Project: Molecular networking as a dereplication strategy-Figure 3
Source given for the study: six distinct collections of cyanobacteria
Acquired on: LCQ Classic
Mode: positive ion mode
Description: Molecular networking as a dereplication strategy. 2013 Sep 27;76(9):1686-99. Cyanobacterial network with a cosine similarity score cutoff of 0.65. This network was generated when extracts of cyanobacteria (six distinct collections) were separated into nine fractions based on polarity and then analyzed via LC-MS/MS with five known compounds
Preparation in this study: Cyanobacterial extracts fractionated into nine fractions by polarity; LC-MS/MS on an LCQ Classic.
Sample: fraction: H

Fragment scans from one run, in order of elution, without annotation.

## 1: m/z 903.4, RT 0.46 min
537.2  200 | 564.3  49 | 565.1  55 | 566.0  68 | 581.2  174 | 582.2  44 | 607.0  53 | 608.3  40 | 622.2  60 | 623.0  81 | 624.3  259 | 625.1  480 | 627.2  45 | 830.4  49 | 843.3  66 | 858.0  55 | 859.3  77 | 884.3  761 | 885.3  999 | 886.3  82 | 903.4  241

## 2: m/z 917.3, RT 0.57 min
551.2  749 | 552.2  59 | 606.9  78 | 639.1  999 | 830.4  85 | 857.4  70 | 858.5  69 | 885.3  249 | 899.5  44 | 917.2  40

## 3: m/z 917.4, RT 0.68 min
551.2  771 | 552.1  87 | 607.0  108 | 637.0  46 | 637.7  52 | 639.1  999 | 640.1  48 | 830.5  72 | 831.5  63 | 843.3  41 | 857.3  142 | 858.3  99 | 885.2  267 | 899.4  95

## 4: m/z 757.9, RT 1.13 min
238.5  53 | 266.9  152 | 282.6  102 | 289.6  70 | 294.7  44 | 298.5  870 | 300.4  41 | 305.4  200 | 310.4  55 | 312.2  143 | 318.0  41 | 321.4  999 | 342.6  66 | 344.4  57 | 354.7  147 | 357.8  77 | 358.6  566 | 367.5  105 | 381.5  358 | 382.3  105 | 414.8  237 | 428.8  614 | 502.7  864 | 689.1  72 | 692.7  54

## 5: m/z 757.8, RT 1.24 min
238.4  50 | 266.8  80 | 282.1  73 | 289.6  93 | 298.5  999 | 309.2  52 | 321.5  807 | 322.6  43 | 325.1  46 | 344.6  128 | 354.8  73 | 358.4  236 | 367.5  152 | 368.8  68 | 381.6  364 | 382.8  95 | 414.9  207 | 428.8  444 | 500.9  56 | 502.8  843 | 566.8  56 | 734.0  45 | 740.0  46

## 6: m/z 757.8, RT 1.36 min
267.0  136 | 282.6  84 | 284.7  42 | 298.0  266 | 298.6  999 | 305.3  71 | 308.0  92 | 309.3  54 | 321.5  710 | 341.1  76 | 342.1  102 | 344.6  243 | 354.9  157 | 358.4  214 | 363.5  150 | 367.4  128 | 368.7  105 | 381.5  635 | 414.8  201 | 428.7  635 | 502.8  473 | 549.8  95 | 621.5  71 | 728.1  120 | 752.1  173

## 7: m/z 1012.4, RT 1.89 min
510.3  45 | 525.2  60 | 722.2  59 | 769.4  51 | 839.3  105 | 853.3  30 | 885.3  493 | 1012.4  999

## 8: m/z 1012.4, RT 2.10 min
510.1  18 | 525.2  57 | 839.3  104 | 885.4  421 | 994.4  23 | 1012.4  999

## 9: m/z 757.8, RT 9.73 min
266.9  51 | 297.1  117 | 297.9  120 | 298.6  999 | 321.5  322 | 344.5  139 | 354.9  54 | 358.4  215 | 367.6  48 | 381.6  125 | 414.9  213 | 428.7  264 | 443.0  47 | 502.7  402 | 518.7  46 | 562.4  58

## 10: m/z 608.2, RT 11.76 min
381.3  45 | 528.1  130 | 572.1  999 | 590.1  647

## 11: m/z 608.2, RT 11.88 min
443.0  64 | 528.1  137 | 572.1  999 | 590.1  584

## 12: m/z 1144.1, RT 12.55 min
508.0  43 | 512.1  46 | 542.3  41 | 610.2  68 | 622.4  44 | 866.5  42 | 899.4  141 | 955.6  64 | 957.3  44 | 982.6  50 | 983.6  85 | 1011.3  84 | 1012.4  94 | 1036.0  44 | 1044.1  67 | 1068.5  48 | 1071.4  74 | 1080.4  574 | 1081.4  42 | 1097.1  43 | 1099.2  999 | 1100.4  340 | 1115.4  183 | 1116.4  187 | 1126.4  46

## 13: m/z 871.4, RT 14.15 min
369.1  12 | 483.2  19 | 484.0  12 | 496.2  22 | 507.3  94 | 508.3  17 | 524.5  20 | 525.2  255 | 526.2  77 | 537.3  13 | 553.3  25 | 581.2  30 | 656.2  40 | 657.4  30 | 674.2  29 | 771.3  257 | 772.3  111 | 781.2  19 | 782.3  30 | 799.3  120 | 800.4  56 | 853.3  43 | 854.2  23 | 871.4  999

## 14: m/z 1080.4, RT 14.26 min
372.1  234 | 511.2  63 | 564.0  75 | 578.1  74 | 643.2  57 | 665.2  66 | 709.1  694 | 739.2  49 | 909.3  430 | 1002.3  590 | 1014.3  180 | 1016.2  45 | 1018.1  61 | 1034.3  165 | 1036.3  999 | 1046.2  145 | 1062.3  252 | 1080.3  723

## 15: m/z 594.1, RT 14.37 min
298.3  115 | 340.0  70 | 397.1  114 | 483.7  274 | 530.0  116 | 551.1  349 | 558.2  66 | 562.1  130 | 576.2  999 | 594.1  463

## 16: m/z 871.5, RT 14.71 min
469.2  63 | 470.4  12 | 493.2  49 | 494.3  18 | 496.2  17 | 511.2  269 | 512.2  59 | 525.2  12 | 545.2  37 | 551.0  12 | 576.3  13 | 581.1  29 | 642.2  47 | 643.4  18 | 660.3  18 | 742.5  13 | 757.3  215 | 758.4  49 | 761.3  13 | 767.3  12 | 768.3  13 | 771.8  24 | 785.3  75 | 786.2  48 | 853.2  27 | 854.3  33 | 871.3  999

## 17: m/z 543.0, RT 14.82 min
246.9  416 | 269.0  162 | 296.8  999 | 424.3  41 | 497.0  58 | 525.1  203

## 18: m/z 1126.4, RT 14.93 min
1082.3  999 | 1098.3  82 | 1108.3  123 | 1126.4  108

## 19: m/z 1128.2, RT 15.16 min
651.9  49 | 867.3  42 | 883.2  63 | 885.3  60 | 949.1  47 | 985.2  47 | 996.3  121 | 1012.1  42 | 1066.3  46 | 1082.2  144 | 1083.6  100 | 1084.4  999 | 1100.3  252 | 1110.3  232 | 1128.4  72

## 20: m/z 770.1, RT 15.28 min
264.9  334 | 294.8  216 | 412.8  92 | 442.8  312 | 470.7  197 | 500.8  528 | 618.9  217 | 648.8  336 | 706.8  999 | 738.8  46 | 751.0  43

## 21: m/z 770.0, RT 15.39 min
264.9  490 | 294.8  318 | 412.9  141 | 442.9  458 | 456.5  69 | 470.8  156 | 500.9  628 | 558.7  90 | 618.8  183 | 648.1  47 | 648.9  462 | 706.9  999

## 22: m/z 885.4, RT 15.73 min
313.1  10 | 483.2  24 | 507.2  103 | 508.2  22 | 510.1  14 | 511.0  17 | 525.2  224 | 526.2  54 | 539.2  14 | 567.4  9 | 595.0  14 | 656.3  34 | 657.2  16 | 674.3  12 | 675.3  11 | 770.8  14 | 771.4  75 | 772.3  63 | 781.4  20 | 782.4  19 | 799.2  41 | 800.3  16 | 867.3  44 | 868.3  33 | 885.4  999

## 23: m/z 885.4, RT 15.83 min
313.0  14 | 483.2  29 | 507.2  76 | 508.1  20 | 525.2  246 | 526.2  68 | 595.1  21 | 656.3  35 | 657.1  24 | 674.3  15 | 675.3  17 | 756.3  14 | 771.3  145 | 772.4  99 | 781.4  31 | 782.3  14 | 799.3  63 | 800.3  32 | 867.3  29 | 868.4  19 | 885.3  999

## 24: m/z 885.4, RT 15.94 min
483.2  20 | 507.1  124 | 508.3  21 | 525.2  300 | 526.2  91 | 567.1  24 | 595.2  16 | 656.3  46 | 657.3  15 | 674.3  19 | 757.2  12 | 771.3  187 | 772.3  126 | 781.2  25 | 799.3  68 | 800.3  67 | 867.3  53 | 868.3  42 | 885.3  999

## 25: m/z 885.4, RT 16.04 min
483.4  15 | 507.2  95 | 508.3  17 | 525.2  258 | 526.2  59 | 537.9  12 | 567.3  12 | 595.1  20 | 656.3  41 | 657.2  14 | 674.3  17 | 771.3  155 | 772.4  102 | 781.3  27 | 782.2  24 | 799.3  60 | 800.3  40 | 867.3  31 | 868.4  14 | 885.3  999

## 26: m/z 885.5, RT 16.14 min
483.2  24 | 507.2  68 | 508.2  25 | 510.4  13 | 525.2  284 | 526.2  68 | 567.3  15 | 595.1  18 | 656.2  42 | 657.3  14 | 674.3  19 | 675.2  28 | 771.4  162 | 772.3  111 | 781.4  32 | 782.3  17 | 799.4  96 | 800.3  65 | 867.4  35 | 868.2  16 | 885.4  999

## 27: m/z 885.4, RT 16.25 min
483.3  19 | 507.2  70 | 508.2  25 | 510.3  31 | 525.2  260 | 526.2  113 | 567.3  23 | 595.1  18 | 656.4  48 | 674.3  34 | 675.3  19 | 684.5  15 | 771.4  232 | 772.4  107 | 781.3  55 | 782.2  17 | 799.3  91 | 800.3  48 | 867.3  56 | 868.3  23 | 885.3  999

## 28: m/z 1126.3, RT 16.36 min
978.3  56 | 1064.4  64 | 1080.4  283 | 1082.3  999 | 1096.5  43 | 1098.3  70 | 1108.4  175 | 1126.4  108

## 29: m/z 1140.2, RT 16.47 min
795.2  43 | 1008.3  44 | 1078.3  54 | 1095.7  41 | 1096.4  999 | 1112.4  134 | 1122.3  152 | 1140.3  88

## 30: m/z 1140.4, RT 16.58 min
795.2  72 | 992.3  43 | 997.2  45 | 1078.3  76 | 1096.3  999 | 1112.3  104 | 1122.3  136 | 1140.3  185

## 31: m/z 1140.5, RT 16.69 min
795.2  54 | 992.3  57 | 1078.3  58 | 1096.4  999 | 1112.3  72 | 1122.3  155 | 1140.3  203

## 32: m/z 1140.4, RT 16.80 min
795.2  71 | 992.4  78 | 1078.4  60 | 1094.4  54 | 1096.3  999 | 1112.3  87 | 1122.3  139 | 1140.3  114

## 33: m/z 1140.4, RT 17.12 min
795.1  46 | 992.4  56 | 1078.4  62 | 1094.3  106 | 1096.4  999 | 1112.3  81 | 1122.3  140 | 1140.4  158

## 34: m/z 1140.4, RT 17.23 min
795.1  90 | 879.2  46 | 992.3  82 | 1078.4  60 | 1094.4  163 | 1096.3  999 | 1112.4  74 | 1122.3  196 | 1140.3  175

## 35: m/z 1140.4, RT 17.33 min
795.1  62 | 992.3  55 | 1078.4  79 | 1094.3  231 | 1096.4  999 | 1112.5  59 | 1122.3  162 | 1140.4  122

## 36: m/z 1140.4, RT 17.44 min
795.1  68 | 997.3  41 | 1041.3  57 | 1078.3  82 | 1094.4  303 | 1096.4  999 | 1112.4  70 | 1122.3  169 | 1140.3  134

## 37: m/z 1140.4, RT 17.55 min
795.2  73 | 1068.3  47 | 1078.3  48 | 1094.4  202 | 1096.3  999 | 1112.4  99 | 1122.4  173 | 1140.4  171

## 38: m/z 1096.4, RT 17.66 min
751.2  50 | 851.3  42 | 964.4  74 | 1050.5  43 | 1052.4  999 | 1068.3  110 | 1078.3  127 | 1096.3  338

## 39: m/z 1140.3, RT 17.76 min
795.1  53 | 1068.3  40 | 1078.3  79 | 1094.4  293 | 1096.3  999 | 1112.3  62 | 1122.3  219 | 1140.3  76

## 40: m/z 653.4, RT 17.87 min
441.2  226 | 497.2  302 | 525.3  70 | 545.2  78 | 563.2  295 | 579.3  52 | 581.3  999 | 591.2  77 | 599.2  40 | 617.3  112 | 635.3  326 | 653.2  116
